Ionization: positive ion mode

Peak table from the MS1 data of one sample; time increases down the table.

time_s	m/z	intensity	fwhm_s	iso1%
978	215.118	2.5e1	6	-
978	182.184	2.2e1	6	-
978	685.586	2.0e1	10	-
978	571.435	1.8e1	5	-
978	310.287	1.8e1	5	-
978	493.413	1.4e1	5	-
978	170.097	1.3e1	4	-
978	630.549	5.8e1	11	-
978	676.602	5.2e1	4	-
978	102.131	2.4e1	8	-
978	521.453	1.8e1	4	-
978	699.582	1.7e1	3	-
978	243.111	1.3e1	5	-
979	660.591	6.5e1	5	-
979	593.528	6.0e1	19	-
979	628.530	4.2e1	11	-
979	534.459	3.8e1	3	-
979	518.437	1.9e1	8	-
979	542.528	2.5e1	5	-
979	559.445	2.3e1	4	-
979	427.260	2.2e1	4	-
979	124.088	1.3e1	7	-
980	526.494	4.1e1	5	-
980	556.525	3.2e1	8	-
980	705.650	3.0e1	5	-
980	689.607	2.8e1	8	-
980	738.628	1.9e1	6	-
980	727.581	1.8e1	4	-
980	141.979	1.7e1	4	-
980	510.464	3.6e1	6	-
980	413.250	3.4e1	3	-
980	520.440	3.2e1	5	-
980	304.958	1.6e1	5	-
981	650.591	6.5e1	4	-
981	548.471	5.7e1	7	-
981	579.505	5.1e1	7	-
981	925.560	3.7e1	4	-
981	821.457	1.6e1	6	-
981	619.533	5.5e1	4	-
981	658.571	5.1e1	19	-
981	577.503	4.4e1	12	-
981	522.462	4.2e1	6	-
981	631.543	3.8e1	3	-
981	881.526	3.6e1	4	-
981	129.992	2.9e1	10	-
981	629.531	2.8e1	5	-
981	158.963	2.6e1	8	-
981	471.287	2.5e1	3	-
982	574.482	4.9e1	13	-
982	226.944	3.5e1	5	-
982	691.612	3.3e1	5	-
982	427.255	2.6e1	6	-
982	136.019	2.4e1	4	-
982	882.557	2.2e1	3	-
982	597.437	1.7e1	4	-
982	616.525	6.9e1	10	-
982	635.576	5.3e1	10	-
982	690.622	5.3e1	4	-
982	534.450	4.5e1	5	-
982	656.559	3.7e1	7	-
982	273.156	3.6e1	11	-
982	587.473	3.0e1	5	-
982	528.513	2.2e1	6	-
982	399.281	1.5e1	3	-
983	550.491	6.8e1	6	-
983	679.624	4.2e1	6	-
983	565.510	3.8e1	8	-
983	510.454	3.8e1	4	-
983	111.520	2.1e1	7	-
983	638.162	2.0e1	6	-
983	521.441	1.9e1	9	-
983	717.650	1.6e1	6	-
983	927.168	1.5e1	6	-
983	149.021	1.3e1	6	-
983	581.529	6.2e1	4	-
983	588.498	3.9e1	4	-
983	615.498	3.2e1	3	-
983	140.996	1.6e1	5	-
984	568.538	7.8e1	10	-
984	609.559	5.2e1	7	-
984	265.951	4.3e1	10	-
984	631.534	4.3e1	5	-
984	625.603	3.1e1	2	-
984	532.442	2.4e1	4	-
984	538.488	6.3e1	5	-
984	591.505	4.5e1	8	-
984	546.466	3.4e1	6	-
984	143.959	3.1e1	12	-
984	519.424	1.7e1	8	-
984	182.963	1.5e1	4	-
984	170.091	1.4e1	4	-
985	611.140	7.2e1	12	-
985	576.506	6.6e1	7	-
985	664.608	6.2e1	13	-
985	607.549	5.8e1	7	-
985	507.423	1.7e1	5	-
985	478.404	1.6e1	5	-
985	612.133	6.7e1	11	-
985	720.659	3.4e1	4	-
985	494.428	2.7e1	5	-
